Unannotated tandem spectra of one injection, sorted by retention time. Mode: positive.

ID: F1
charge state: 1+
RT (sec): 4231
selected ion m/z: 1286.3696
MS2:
- 95.0848 | 3.1;
- 109.1005 | 3.3;
- 296.3322 | 6.8;
- 323.3295 | 100.0;
- 333.0978 | 3.1;
- 352.3911 | 7.0;
- 356.3867 | 4.2;
- 380.1729 | 3.1;
- 590.6582 | 6.0;
- 602.5517 | 3.1;
- 608.6677 | 52.5;
- 678.7518 | 10.2;
- 812.9454 | 3.1;
- 1246.4440 | 3.5

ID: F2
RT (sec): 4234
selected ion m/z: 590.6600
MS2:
- 589.9307 | 11.0;
- 590.7906 | 100.0

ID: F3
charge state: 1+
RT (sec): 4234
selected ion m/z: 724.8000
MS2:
- 95.0890 | 3.1;
- 117.1383 | 100.0;
- 173.0955 | 11.8;
- 201.1266 | 87.1;
- 202.1304 | 23.8;
- 219.1368 | 5.2;
- 234.8584 | 3.6;
- 263.1679 | 3.8;
- 268.3382 | 3.2;
- 411.4929 | 4.0;
- 498.1824 | 3.6;
- 607.6575 | 9.4;
- 613.5016 | 3.8;
- 618.8231 | 3.2;
- 669.5325 | 5.7

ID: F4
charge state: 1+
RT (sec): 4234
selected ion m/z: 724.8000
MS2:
- 158.1941 | 12.8;
- 173.1919 | 37.4;
- 174.1014 | 6.2;
- 201.1425 | 100.0;
- 202.0983 | 33.8;
- 219.2208 | 8.0;
- 364.4108 | 9.1;
- 606.8673 | 6.2;
- 607.8815 | 33.6;
- 608.9457 | 11.9;
- 649.8280 | 8.1;
- 666.7220 | 10.2;
- 669.7626 | 48.8;
- 671.7688 | 6.2;
- 688.8220 | 11.1;
- 689.8455 | 26.2;
- 706.8263 | 81.8;
- 707.8719 | 55.9

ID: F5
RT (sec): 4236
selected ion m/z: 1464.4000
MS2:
- 808.8591 | 19.5;
- 818.1694 | 18.7;
- 823.8889 | 17.5;
- 838.9008 | 20.5;
- 853.6371 | 21.1;
- 856.9338 | 100.0;
- 862.7218 | 22.8;
- 864.1637 | 28.1;
- 877.7175 | 33.7;
- 879.7300 | 36.7;
- 903.7509 | 33.8;
- 905.4331 | 31.4;
- 1122.1356 | 21.4;
- 1306.6162 | 19.5;
- 1366.0880 | 25.5;
- 1403.6338 | 22.8;
- 1408.8125 | 30.3;
- 1446.5781 | 63.7

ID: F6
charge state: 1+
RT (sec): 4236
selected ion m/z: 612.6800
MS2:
- 591.9414 | 5.4;
- 593.8977 | 100.0;
- 594.8683 | 7.7

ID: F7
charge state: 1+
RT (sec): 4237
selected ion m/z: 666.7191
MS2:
- 312.3286 | 6.1;
- 344.3350 | 6.3;
- 345.3743 | 6.6;
- 357.4251 | 39.1;
- 358.3882 | 28.1;
- 367.4277 | 36.5;
- 383.4572 | 8.2;
- 385.3761 | 40.0;
- 583.8540 | 7.4;
- 603.7930 | 30.5;
- 607.7878 | 20.0;
- 609.7285 | 6.1;
- 611.6143 | 21.4;
- 631.7609 | 7.1;
- 632.7272 | 8.1;
- 649.1810 | 42.5;
- 649.8628 | 100.0;
- 650.7126 | 18.7

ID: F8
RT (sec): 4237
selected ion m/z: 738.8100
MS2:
- 232.2259 | 17.9;
- 271.1945 | 24.3;
- 343.3420 | 21.1;
- 347.4010 | 21.8;
- 390.2994 | 11.6;
- 416.5133 | 18.2;
- 458.4261 | 13.9;
- 493.4563 | 11.9;
- 589.6848 | 20.6;
- 592.7629 | 11.4;
- 606.8588 | 11.5;
- 607.9587 | 100.0;
- 666.8633 | 14.6;
- 678.5016 | 18.9;
- 682.8564 | 43.9;
- 683.6661 | 32.7;
- 720.9094 | 81.0;
- 722.0247 | 22.7

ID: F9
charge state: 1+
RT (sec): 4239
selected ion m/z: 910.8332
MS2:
- 575.7435 | 6.0;
- 577.6331 | 35.0;
- 587.5991 | 24.7;
- 589.6071 | 63.2;
- 591.6779 | 18.8;
- 601.6381 | 27.3;
- 611.6583 | 47.1;
- 613.6387 | 8.9;
- 615.6503 | 11.2;
- 625.6274 | 10.9;
- 637.6202 | 42.1;
- 641.7035 | 11.8;
- 651.7878 | 21.3;
- 853.0229 | 6.7;
- 875.9077 | 100.0;
- 892.0719 | 11.7;
- 893.2560 | 45.4;
- 893.9547 | 74.9

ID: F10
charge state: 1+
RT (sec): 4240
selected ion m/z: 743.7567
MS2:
- 281.3304 | 5.9;
- 337.4089 | 7.0;
- 365.3495 | 10.0;
- 421.4697 | 5.9;
- 435.5163 | 5.8;
- 473.4286 | 5.4;
- 491.5210 | 6.6;
- 603.7756 | 6.6;
- 610.8309 | 12.1;
- 611.8138 | 25.8;
- 612.8870 | 31.7;
- 617.7563 | 5.4;
- 659.8104 | 5.5;
- 685.8912 | 6.9;
- 687.7997 | 10.3;
- 697.9817 | 7.3;
- 707.9183 | 11.7;
- 725.8905 | 100.0

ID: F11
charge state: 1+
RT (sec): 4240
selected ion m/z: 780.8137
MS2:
- 390.3284 | 29.6;
- 391.3664 | 10.7;
- 509.7028 | 11.9;
- 511.5610 | 6.8;
- 521.5511 | 13.4;
- 523.6769 | 6.6;
- 535.5651 | 6.8;
- 697.9694 | 9.5;
- 715.9038 | 9.5;
- 721.7347 | 20.6;
- 722.8296 | 7.7;
- 724.7694 | 20.2;
- 727.9940 | 7.4;
- 736.8827 | 6.5;
- 745.7356 | 40.1;
- 761.9597 | 18.1;
- 762.8770 | 100.0;
- 763.9415 | 23.6

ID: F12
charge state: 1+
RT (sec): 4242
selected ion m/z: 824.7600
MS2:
- 522.9052 | 3.3;
- 523.5598 | 26.6;
- 524.5682 | 81.7;
- 525.5539 | 78.5;
- 549.6418 | 19.8;
- 550.5728 | 83.9;
- 551.5757 | 100.0;
- 552.5920 | 24.3;
- 553.6060 | 22.2;
- 577.6221 | 17.0;
- 578.5889 | 66.9;
- 579.5959 | 90.0;
- 806.9590 | 4.8;
- 807.8250 | 29.8

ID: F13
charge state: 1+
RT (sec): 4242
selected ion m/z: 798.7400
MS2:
- 496.5138 | 3.6;
- 497.5322 | 3.2;
- 523.5432 | 26.9;
- 524.5427 | 89.4;
- 525.5563 | 100.0;
- 551.5742 | 17.7;
- 552.5704 | 57.5;
- 553.5756 | 68.2;
- 780.8440 | 5.7

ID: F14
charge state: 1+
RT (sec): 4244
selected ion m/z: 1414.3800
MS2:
- 610.8424 | 17.1;
- 707.9550 | 36.3;
- 790.0238 | 14.2;
- 805.0121 | 35.2;
- 806.0167 | 100.0;
- 807.0953 | 51.3;
- 812.0959 | 20.8;
- 834.9224 | 19.3;
- 836.9500 | 18.1;
- 852.8036 | 18.9;
- 853.8086 | 17.7;
- 912.7925 | 30.9;
- 1186.3945 | 15.7;
- 1338.3977 | 23.3;
- 1340.6583 | 21.9;
- 1354.3292 | 15.0;
- 1396.5450 | 33.5;
- 1397.3231 | 19.8

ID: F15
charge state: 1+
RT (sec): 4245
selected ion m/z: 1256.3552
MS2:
- 411.1998 | 17.6;
- 586.8605 | 17.9;
- 608.8844 | 29.0;
- 648.9225 | 84.8;
- 652.7722 | 33.3;
- 653.7877 | 14.8;
- 669.7993 | 100.0;
- 671.8035 | 22.6;
- 680.6891 | 20.9;
- 681.6154 | 16.1;
- 696.7279 | 20.0;
- 698.0288 | 22.8;
- 968.1504 | 13.7;
- 1117.8110 | 18.5;
- 1198.2007 | 25.4;
- 1199.0771 | 18.9;
- 1238.2858 | 17.3;
- 1256.3696 | 70.8

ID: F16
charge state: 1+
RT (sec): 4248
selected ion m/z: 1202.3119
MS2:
- 594.7894 | 97.5;
- 595.7717 | 93.5;
- 608.7850 | 92.5;
- 609.8014 | 100.0

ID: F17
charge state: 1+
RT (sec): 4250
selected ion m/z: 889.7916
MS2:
- 551.5562 | 23.1;
- 569.6394 | 10.6;
- 575.8263 | 23.6;
- 576.7164 | 12.5;
- 579.7588 | 10.3;
- 588.6706 | 12.2;
- 589.6794 | 13.2;
- 590.6384 | 26.5;
- 591.7678 | 20.6;
- 592.6617 | 11.7;
- 603.6808 | 17.9;
- 635.7174 | 11.0;
- 833.8807 | 28.9;
- 855.0541 | 33.2;
- 871.0697 | 29.1;
- 872.1415 | 100.0;
- 872.9583 | 81.6;
- 883.8250 | 10.9

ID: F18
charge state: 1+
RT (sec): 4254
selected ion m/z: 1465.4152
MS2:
- 609.8568 | 27.2;
- 837.7668 | 29.7;
- 854.8298 | 31.4;
- 858.3472 | 39.9;
- 859.2500 | 67.6;
- 862.9458 | 63.9;
- 863.8505 | 49.6;
- 879.7882 | 56.1;
- 890.5862 | 43.1;
- 892.5938 | 42.2;
- 905.9423 | 51.0;
- 906.9126 | 34.7;
- 934.0604 | 26.9;
- 1157.4781 | 25.7;
- 1403.6477 | 32.3;
- 1406.6340 | 28.8;
- 1448.5669 | 100.0;
- 1449.3218 | 34.3

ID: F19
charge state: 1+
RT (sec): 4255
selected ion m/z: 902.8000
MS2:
- 575.6531 | 4.4;
- 576.6569 | 9.9;
- 577.6591 | 10.9;
- 578.6948 | 3.5;
- 601.6786 | 23.2;
- 602.6975 | 81.7;
- 603.6854 | 100.0;
- 604.6852 | 45.9;
- 605.6815 | 44.8;
- 629.7455 | 3.0;
- 630.7004 | 8.4;
- 631.7098 | 11.1;
- 867.9724 | 11.9;
- 885.1927 | 10.1;
- 885.9690 | 89.7;
- 886.7240 | 4.7

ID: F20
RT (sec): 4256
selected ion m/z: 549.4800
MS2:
- 123.0609 | 6.0;
- 135.0586 | 10.6;
- 137.0484 | 5.7;
- 149.0867 | 5.1;
- 211.2247 | 11.2;
- 219.1656 | 13.0;
- 237.1901 | 34.8;
- 239.2262 | 24.7;
- 247.2165 | 6.8;
- 265.2367 | 22.1;
- 285.2643 | 5.9;
- 293.2749 | 4.4;
- 311.3526 | 4.5;
- 313.2660 | 100.0;
- 313.9605 | 10.0;
- 321.3658 | 6.0;
- 475.5051 | 6.3;
- 531.6885 | 7.7

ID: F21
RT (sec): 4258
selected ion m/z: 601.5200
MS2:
- 93.0704 | 7.2;
- 95.0852 | 18.3;
- 105.9773 | 8.1;
- 109.1005 | 9.8;
- 121.1006 | 14.9;
- 132.8213 | 8.4;
- 135.1154 | 15.6;
- 145.8369 | 7.4;
- 170.8613 | 6.7;
- 248.2035 | 6.7;
- 265.2494 | 10.3;
- 284.9494 | 7.8;
- 330.1136 | 6.7;
- 601.5175 | 100.0

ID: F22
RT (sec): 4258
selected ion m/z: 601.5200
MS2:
- 149.1046 | 20.5;
- 161.2098 | 15.9;
- 175.1042 | 16.7;
- 189.2389 | 17.9;
- 205.2289 | 10.5;
- 219.2233 | 12.3;
- 237.2205 | 16.5;
- 245.2482 | 22.1;
- 247.3071 | 17.7;
- 263.2373 | 80.7;
- 319.3464 | 100.0;
- 335.4131 | 14.1;
- 339.3611 | 98.9;
- 419.4775 | 10.4;
- 509.5485 | 21.9;
- 527.6716 | 67.0;
- 545.6129 | 52.8;
- 583.7260 | 15.4

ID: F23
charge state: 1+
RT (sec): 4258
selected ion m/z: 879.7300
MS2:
- 571.5781 | 4.3;
- 575.6325 | 10.1;
- 577.6685 | 6.8;
- 578.6429 | 4.5;
- 579.6440 | 4.3;
- 580.6161 | 4.2;
- 597.5806 | 100.0;
- 598.5106 | 4.4;
- 599.6002 | 38.1;
- 623.6165 | 43.1;
- 625.6000 | 39.0;
- 720.8922 | 4.4;
- 767.8522 | 5.2;
- 822.8949 | 4.4;
- 823.8336 | 35.1;
- 861.0909 | 6.0;
- 862.0410 | 8.9;
- 862.9843 | 4.5

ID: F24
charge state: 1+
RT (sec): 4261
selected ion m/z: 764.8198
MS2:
- 464.6567 | 3.6;
- 608.8218 | 11.4;
- 667.8887 | 3.4;
- 688.7213 | 6.0;
- 689.8755 | 7.0;
- 708.8003 | 5.3;
- 709.7443 | 8.6;
- 711.9213 | 15.6;
- 729.0387 | 4.3;
- 729.8944 | 52.0;
- 745.8610 | 4.7;
- 746.9034 | 63.7;
- 747.8777 | 100.0

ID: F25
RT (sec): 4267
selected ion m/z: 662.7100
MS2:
- 284.3020 | 20.1;
- 340.3753 | 100.0;
- 341.2448 | 3.3;
- 350.4296 | 3.8;
- 356.4218 | 35.1;
- 634.8736 | 3.1;
- 644.7794 | 19.1;
- 645.7873 | 15.1

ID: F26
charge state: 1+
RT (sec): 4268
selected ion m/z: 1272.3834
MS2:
- 114.0188 | 4.5;
- 120.8421 | 4.4;
- 213.1889 | 4.7;
- 227.2794 | 4.3;
- 356.3886 | 21.8;
- 357.3880 | 5.2;
- 368.7333 | 4.8;
- 608.6689 | 79.2;
- 609.6720 | 65.6;
- 664.7296 | 95.8;
- 665.7350 | 100.0;
- 712.6189 | 4.8;
- 1070.3798 | 4.5;
- 1159.8745 | 4.7;
- 1176.6688 | 4.6;
- 1233.4437 | 6.5;
- 1246.6230 | 4.8;
- 1268.4597 | 7.9

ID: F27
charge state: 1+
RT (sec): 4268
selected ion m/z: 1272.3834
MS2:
- 608.8126 | 47.1;
- 609.8395 | 41.1;
- 664.8911 | 85.9;
- 665.8984 | 100.0

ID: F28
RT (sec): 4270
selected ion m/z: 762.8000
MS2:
- 184.1043 | 21.9;
- 185.1943 | 5.5;
- 297.2641 | 3.5;
- 325.4027 | 4.5;
- 367.4267 | 3.4;
- 507.5508 | 3.7;
- 577.6011 | 9.6;
- 619.7853 | 3.2;
- 633.8283 | 3.1;
- 649.8906 | 6.5;
- 676.0170 | 4.7;
- 702.9792 | 4.6;
- 706.9418 | 3.4;
- 709.9584 | 6.1;
- 727.9158 | 50.0;
- 732.9286 | 3.3;
- 744.8834 | 83.8;
- 745.8845 | 100.0

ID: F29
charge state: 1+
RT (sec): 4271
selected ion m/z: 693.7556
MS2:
- 124.1114 | 28.6;
- 137.0435 | 25.8;
- 160.8108 | 25.0;
- 171.1121 | 100.0;
- 184.0710 | 44.5;
- 203.1385 | 33.5;
- 269.0804 | 20.9;
- 300.3249 | 76.5;
- 301.3297 | 42.9;
- 325.9301 | 26.9;
- 344.9519 | 18.4;
- 356.3870 | 83.7;
- 357.3900 | 23.1;
- 366.3940 | 18.9;
- 370.6752 | 20.6;
- 382.6852 | 18.3;
- 386.7573 | 21.2;
- 595.9932 | 20.8

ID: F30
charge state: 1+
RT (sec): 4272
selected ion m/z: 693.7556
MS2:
- 273.3229 | 7.4;
- 300.3394 | 38.8;
- 337.4102 | 6.9;
- 356.4286 | 46.0;
- 357.4146 | 13.4;
- 381.4652 | 7.0;
- 565.7304 | 7.1;
- 606.8812 | 6.5;
- 608.8755 | 15.6;
- 623.2451 | 9.3;
- 634.0804 | 6.4;
- 637.6684 | 11.7;
- 646.9302 | 24.6;
- 647.9716 | 10.9;
- 659.0098 | 12.0;
- 675.0312 | 38.8;
- 675.8968 | 72.8;
- 676.8936 | 100.0

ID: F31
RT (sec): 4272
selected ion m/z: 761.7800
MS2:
- 184.0729 | 100.0;
- 185.0766 | 13.2

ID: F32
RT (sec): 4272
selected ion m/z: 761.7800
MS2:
- 184.0352 | 100.0;
- 185.1047 | 19.6;
- 438.5307 | 3.2;
- 494.5811 | 5.0;
- 522.6622 | 3.0;
- 606.8082 | 5.7;
- 648.1541 | 4.4;
- 648.8956 | 28.0;
- 688.9340 | 5.4;
- 701.9569 | 4.2;
- 705.7191 | 24.7;
- 725.9507 | 8.9;
- 727.0059 | 4.7;
- 727.9246 | 6.2;
- 729.9077 | 7.6;
- 742.9027 | 20.5;
- 743.8984 | 75.1;
- 744.8911 | 29.6

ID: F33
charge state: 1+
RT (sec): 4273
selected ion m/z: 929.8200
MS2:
- 576.7200 | 3.2;
- 577.6540 | 3.8;
- 602.7445 | 4.1;
- 603.6479 | 8.2;
- 604.6707 | 16.3;
- 605.7484 | 20.0;
- 606.6765 | 11.9;
- 623.6582 | 6.5;
- 627.6967 | 4.2;
- 628.6846 | 18.1;
- 629.6878 | 31.8;
- 630.6702 | 29.7;
- 631.6684 | 7.2;
- 632.7614 | 5.1;
- 895.0028 | 13.4;
- 911.1281 | 6.0;
- 912.0109 | 24.5;
- 912.9774 | 100.0

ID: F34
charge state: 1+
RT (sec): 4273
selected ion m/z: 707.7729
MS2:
- 184.0963 | 11.5;
- 245.3111 | 6.1;
- 451.7778 | 7.4;
- 577.8722 | 14.3;
- 619.1072 | 7.8;
- 619.8522 | 7.2;
- 622.9536 | 9.3;
- 623.8808 | 6.4;
- 647.8390 | 9.9;
- 649.8722 | 9.4;
- 651.7554 | 17.9;
- 652.6547 | 6.2;
- 661.9370 | 7.6;
- 662.8163 | 5.9;
- 672.9766 | 19.7;
- 688.9076 | 37.5;
- 689.8962 | 100.0;
- 690.9457 | 64.4

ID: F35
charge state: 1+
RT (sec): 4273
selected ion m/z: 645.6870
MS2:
- 165.0828 | 7.4;
- 351.3656 | 7.7;
- 365.3859 | 9.4;
- 393.4811 | 11.3;
- 435.4623 | 12.4;
- 449.4272 | 8.2;
- 463.4917 | 8.6;
- 477.5541 | 10.5;
- 505.6887 | 8.0;
- 519.5530 | 9.3;
- 533.6987 | 7.3;
- 547.6402 | 9.5;
- 561.6285 | 15.3;
- 575.7146 | 8.4;
- 587.4963 | 8.1;
- 589.7819 | 12.7;
- 627.6854 | 100.0;
- 628.6990 | 9.1

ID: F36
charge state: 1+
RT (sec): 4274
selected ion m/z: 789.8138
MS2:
- 184.0727 | 100.0;
- 185.0760 | 12.5;
- 243.1731 | 6.6;
- 771.8102 | 3.3

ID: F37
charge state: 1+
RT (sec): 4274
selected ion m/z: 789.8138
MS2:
- 184.0474 | 14.4;
- 535.5786 | 6.4;
- 561.5448 | 9.1;
- 604.6541 | 7.2;
- 731.7583 | 6.3;
- 732.8246 | 5.8;
- 733.7933 | 8.8;
- 747.8922 | 6.7;
- 753.9508 | 12.1;
- 754.9774 | 7.1;
- 771.0164 | 25.6;
- 771.9415 | 100.0;
- 772.9252 | 26.0

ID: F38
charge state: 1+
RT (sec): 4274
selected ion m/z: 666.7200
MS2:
- 260.2196 | 10.8;
- 272.2946 | 11.3;
- 282.3148 | 15.0;
- 296.9480 | 11.5;
- 300.2365 | 10.7;
- 300.3229 | 15.6;
- 338.3759 | 18.4;
- 339.3812 | 18.4;
- 352.3935 | 18.0;
- 353.3955 | 29.8;
- 354.3985 | 14.4;
- 356.3880 | 78.0;
- 357.3906 | 100.0;
- 358.3927 | 44.3;
- 358.7008 | 10.7;
- 386.1692 | 12.4;
- 549.1090 | 13.0;
- 648.7335 | 13.5

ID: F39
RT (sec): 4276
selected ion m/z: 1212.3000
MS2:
- 597.7271 | 17.7;
- 598.6962 | 10.8;
- 604.8315 | 85.3;
- 606.7813 | 54.0;
- 608.7418 | 100.0;
- 609.7321 | 13.2;
- 624.7511 | 67.1;
- 625.6089 | 60.6;
- 626.5500 | 8.9;
- 650.7667 | 14.0;
- 651.6644 | 18.3;
- 652.7587 | 31.8;
- 653.6986 | 20.0;
- 1006.2394 | 10.2;
- 1152.2625 | 13.0;
- 1176.2517 | 9.3;
- 1194.4730 | 38.8;
- 1195.3560 | 9.1

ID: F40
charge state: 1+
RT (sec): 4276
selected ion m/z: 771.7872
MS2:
- 421.4945 | 6.2;
- 477.5696 | 7.0;
- 491.5770 | 6.2;
- 505.5848 | 8.4;
- 519.5538 | 6.8;
- 533.6030 | 6.4;
- 547.6414 | 6.2;
- 561.7596 | 7.3;
- 575.6035 | 6.2;
- 603.8408 | 6.1;
- 617.7562 | 6.1;
- 645.6622 | 7.0;
- 687.8093 | 6.5;
- 713.8524 | 7.2;
- 715.8945 | 9.3;
- 735.8915 | 10.0;
- 753.0178 | 9.4;
- 753.9240 | 100.0

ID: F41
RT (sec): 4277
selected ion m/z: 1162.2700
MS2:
- 552.7371 | 47.8;
- 553.7308 | 81.8;
- 554.7257 | 40.2;
- 580.7791 | 3.8;
- 581.7738 | 6.5;
- 582.8181 | 3.7;
- 608.8295 | 47.4;
- 609.8022 | 100.0;
- 610.8087 | 57.4;
- 1162.2788 | 4.9

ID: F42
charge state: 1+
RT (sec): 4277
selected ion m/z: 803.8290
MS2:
- 239.2315 | 3.0;
- 267.2408 | 74.9;
- 295.2730 | 3.1;
- 510.7239 | 4.4;
- 520.6505 | 7.9;
- 538.6827 | 100.0;
- 566.6931 | 5.4;
- 610.8409 | 3.3;
- 748.8154 | 3.6;
- 768.9166 | 3.1;
- 769.9447 | 3.8;
- 786.9406 | 37.2;
- 787.9177 | 11.1

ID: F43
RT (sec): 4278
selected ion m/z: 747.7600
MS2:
- 183.9744 | 9.0;
- 243.1795 | 10.4;
- 407.4760 | 3.5;
- 477.4409 | 6.4;
- 606.7891 | 33.9;
- 634.8635 | 5.3;
- 687.8977 | 4.2;
- 689.9020 | 3.4;
- 691.8130 | 4.7;
- 711.9288 | 13.7;
- 719.9116 | 3.5;
- 728.8535 | 15.0;
- 729.9209 | 100.0;
- 730.9186 | 9.2

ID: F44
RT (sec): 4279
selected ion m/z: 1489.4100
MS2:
- 535.8668 | 18.2;
- 606.7533 | 100.0;
- 608.9406 | 20.3;
- 609.7876 | 58.9;
- 848.6273 | 26.8;
- 877.1537 | 18.4;
- 879.3385 | 27.8;
- 880.0894 | 33.2;
- 881.0852 | 51.8;
- 885.7693 | 45.3;
- 886.9797 | 25.7;
- 887.9230 | 22.3;
- 903.4730 | 25.5;
- 1315.6465 | 21.5;
- 1425.6411 | 16.4;
- 1430.7510 | 38.4;
- 1471.8368 | 68.8;
- 1480.2690 | 32.4

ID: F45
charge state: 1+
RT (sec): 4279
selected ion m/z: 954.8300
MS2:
- 602.6910 | 8.2;
- 603.6526 | 7.8;
- 604.6694 | 7.4;
- 605.6310 | 4.1;
- 627.6412 | 4.4;
- 628.6719 | 9.1;
- 629.7430 | 10.0;
- 630.6708 | 10.3;
- 631.6731 | 9.2;
- 653.6996 | 6.5;
- 654.6857 | 19.5;
- 655.6754 | 18.2;
- 656.6603 | 9.2;
- 657.6870 | 7.8;
- 919.9791 | 7.5;
- 936.2754 | 10.1;
- 937.0365 | 54.8;
- 937.9680 | 100.0

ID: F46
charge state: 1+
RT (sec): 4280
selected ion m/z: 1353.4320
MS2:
- 712.9743 | 26.3;
- 725.7906 | 23.1;
- 740.8398 | 44.8;
- 745.9889 | 29.3;
- 750.7844 | 68.8;
- 752.6379 | 31.9;
- 756.1077 | 21.3;
- 765.7040 | 35.0;
- 766.6198 | 42.0;
- 767.7637 | 43.2;
- 768.7391 | 40.3;
- 778.7894 | 22.7;
- 792.8284 | 83.3;
- 793.8784 | 25.1;
- 1015.1226 | 22.3;
- 1293.5360 | 44.2;
- 1335.4716 | 100.0;
- 1337.8654 | 33.1

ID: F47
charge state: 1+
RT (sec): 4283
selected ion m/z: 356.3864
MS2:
- 83.0344 | 5.9;
- 96.1026 | 3.5;
- 97.0567 | 6.1;
- 103.1389 | 13.4;
- 127.1651 | 4.0;
- 190.1544 | 5.2;
- 197.9860 | 4.5;
- 231.2231 | 3.5;
- 267.2549 | 6.0;
- 293.2877 | 5.5;
- 299.0435 | 5.2;
- 314.1557 | 8.6;
- 326.0701 | 4.5;
- 339.3592 | 100.0;
- 340.0922 | 13.3

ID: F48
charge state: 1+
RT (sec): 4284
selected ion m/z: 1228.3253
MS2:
- 606.8527 | 21.4;
- 608.8402 | 100.0;
- 620.8060 | 49.9;
- 622.8873 | 17.0;
- 624.6696 | 90.2;
- 625.7046 | 51.4;
- 652.3511 | 38.2;
- 653.0129 | 37.2;
- 653.7299 | 37.1;
- 666.7321 | 30.9;
- 667.5967 | 20.8;
- 861.7977 | 12.7;
- 890.0024 | 33.3;
- 988.0082 | 19.8;
- 997.1462 | 16.2;
- 1115.3811 | 15.2;
- 1210.4385 | 31.6;
- 1211.2587 | 16.0

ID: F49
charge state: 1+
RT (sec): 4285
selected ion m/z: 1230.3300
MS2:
- 178.2201 | 3.3;
- 290.7137 | 3.1;
- 296.3301 | 9.1;
- 300.3246 | 8.2;
- 310.3464 | 4.8;
- 327.0496 | 3.7;
- 352.3919 | 17.2;
- 356.3851 | 8.5;
- 542.1468 | 3.6;
- 566.3138 | 3.0;
- 604.6691 | 7.1;
- 608.6686 | 100.0;
- 610.6777 | 4.7;
- 622.6846 | 93.7;
- 709.4029 | 3.3;
- 1121.4348 | 3.3;
- 1147.1697 | 3.2;
- 1192.0547 | 4.0

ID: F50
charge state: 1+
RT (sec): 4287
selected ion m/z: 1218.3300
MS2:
- 608.6679 | 50.9;
- 609.6716 | 100.0;
- 610.6750 | 50.8

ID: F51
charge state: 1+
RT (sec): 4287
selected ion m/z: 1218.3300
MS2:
- 608.8016 | 51.9;
- 609.8063 | 100.0;
- 610.7645 | 50.9

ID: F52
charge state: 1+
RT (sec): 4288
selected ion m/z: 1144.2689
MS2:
- 269.2160 | 11.4;
- 539.5297 | 14.0;
- 582.6222 | 78.3;
- 583.5669 | 37.0;
- 619.7706 | 15.8;
- 640.4379 | 13.0;
- 688.8586 | 10.3;
- 690.6139 | 10.8;
- 742.1672 | 11.4;
- 789.6991 | 11.3;
- 805.8708 | 13.3;
- 891.7448 | 26.9;
- 986.0760 | 12.1;
- 1070.1935 | 18.3;
- 1083.2411 | 30.4;
- 1084.2316 | 22.6;
- 1126.1217 | 100.0;
- 1127.3923 | 14.9

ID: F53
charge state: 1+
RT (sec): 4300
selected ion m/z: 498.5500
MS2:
- 189.9231 | 3.1;
- 224.9672 | 3.5;
- 300.3254 | 32.0;
- 301.3287 | 100.0;
- 302.3316 | 60.8;
- 311.3514 | 4.5;
- 312.3552 | 3.6;
- 339.3803 | 13.0;
- 340.3844 | 14.5;
- 367.4113 | 5.4;
- 368.4135 | 6.3;
- 386.4313 | 3.4;
- 452.5084 | 5.1

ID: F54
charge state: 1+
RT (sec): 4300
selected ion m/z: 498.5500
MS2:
- 300.3676 | 34.5;
- 301.3633 | 100.0;
- 302.3581 | 79.9;
- 339.3641 | 3.0

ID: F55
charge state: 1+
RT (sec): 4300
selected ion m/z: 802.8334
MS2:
- 518.7424 | 5.9;
- 522.7780 | 4.9;
- 534.6733 | 7.0;
- 536.8127 | 16.0;
- 606.7999 | 13.4;
- 608.8031 | 28.5;
- 645.8944 | 4.7;
- 659.8748 | 9.0;
- 729.0239 | 4.4;
- 745.0394 | 3.7;
- 745.8672 | 5.5;
- 746.8716 | 93.0;
- 757.0482 | 4.1;
- 766.9674 | 4.1;
- 767.9534 | 10.5;
- 770.9844 | 13.6;
- 784.9631 | 100.0;
- 785.9780 | 36.3

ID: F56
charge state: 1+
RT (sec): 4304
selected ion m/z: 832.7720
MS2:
- 95.0850 | 21.7;
- 142.0986 | 16.3;
- 164.9917 | 14.3;
- 174.1776 | 16.0;
- 184.0726 | 100.0;
- 239.2371 | 16.7;
- 320.8124 | 16.3;
- 340.0551 | 15.7;
- 509.8130 | 15.7;
- 527.8830 | 15.3;
- 570.3686 | 21.0;
- 689.6049 | 17.7;
- 708.3602 | 17.8;
- 814.8763 | 71.2

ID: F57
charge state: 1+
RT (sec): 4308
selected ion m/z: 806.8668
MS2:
- 109.1000 | 3.9;
- 115.9381 | 3.4;
- 123.1164 | 3.7;
- 136.9052 | 2.9;
- 143.0394 | 3.9;
- 175.8942 | 2.9;
- 217.1216 | 7.3;
- 234.2875 | 3.1;
- 245.7770 | 4.5;
- 347.1002 | 3.3;
- 419.4444 | 3.1;
- 517.5388 | 3.1;
- 534.6021 | 3.7;
- 633.6891 | 3.3;
- 641.5695 | 3.5;
- 642.8959 | 3.2;
- 755.0796 | 3.3;
- 806.8728 | 100.0

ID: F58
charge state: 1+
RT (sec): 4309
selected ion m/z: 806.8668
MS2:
- 217.1559 | 6.7;
- 507.7426 | 8.4;
- 540.6129 | 6.0;
- 549.6481 | 19.9;
- 550.8259 | 20.5;
- 608.8225 | 6.0;
- 640.8342 | 25.1;
- 719.2213 | 5.8;
- 747.4473 | 6.5;
- 751.0332 | 22.9;
- 751.9005 | 17.1;
- 753.9985 | 15.3;
- 770.9050 | 21.0;
- 771.9783 | 62.0;
- 773.1613 | 6.9;
- 788.9485 | 91.9;
- 789.9703 | 100.0;
- 790.5796 | 6.0

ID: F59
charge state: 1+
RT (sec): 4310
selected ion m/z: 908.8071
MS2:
- 599.6027 | 7.1;
- 600.6179 | 13.0;
- 601.7339 | 9.8;
- 603.6533 | 6.4;
- 623.6621 | 9.8;
- 624.6022 | 27.4;
- 625.6245 | 52.7;
- 626.6415 | 100.0;
- 627.6565 | 24.6;
- 628.6379 | 21.4;
- 651.6370 | 9.1;
- 652.6633 | 32.0;
- 653.6945 | 9.2;
- 852.9686 | 6.6;
- 853.9170 | 11.1;
- 891.0797 | 10.6;
- 892.0469 | 31.8;
- 892.9490 | 11.3

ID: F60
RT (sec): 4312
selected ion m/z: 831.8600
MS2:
- 507.7730 | 5.0;
- 537.3910 | 4.2;
- 546.5557 | 7.4;
- 547.7256 | 5.7;
- 563.6279 | 5.1;
- 575.5612 | 8.6;
- 603.6306 | 4.3;
- 701.0519 | 5.1;
- 772.0392 | 9.2;
- 773.1345 | 5.3;
- 774.0516 | 7.8;
- 775.8969 | 28.3;
- 790.1993 | 3.6;
- 795.9998 | 12.2;
- 796.7961 | 4.1;
- 804.1143 | 3.7;
- 814.0212 | 100.0;
- 814.9553 | 19.5

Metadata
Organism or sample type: Homo sapiens
MS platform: LTQ Orbitrap Velos
Preparation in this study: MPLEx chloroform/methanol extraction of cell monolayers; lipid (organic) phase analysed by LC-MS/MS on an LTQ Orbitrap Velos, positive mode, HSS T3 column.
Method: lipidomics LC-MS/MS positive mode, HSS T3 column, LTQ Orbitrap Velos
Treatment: mock infection
Material: primary human airway epithelial cells
Time: 0 h
Study: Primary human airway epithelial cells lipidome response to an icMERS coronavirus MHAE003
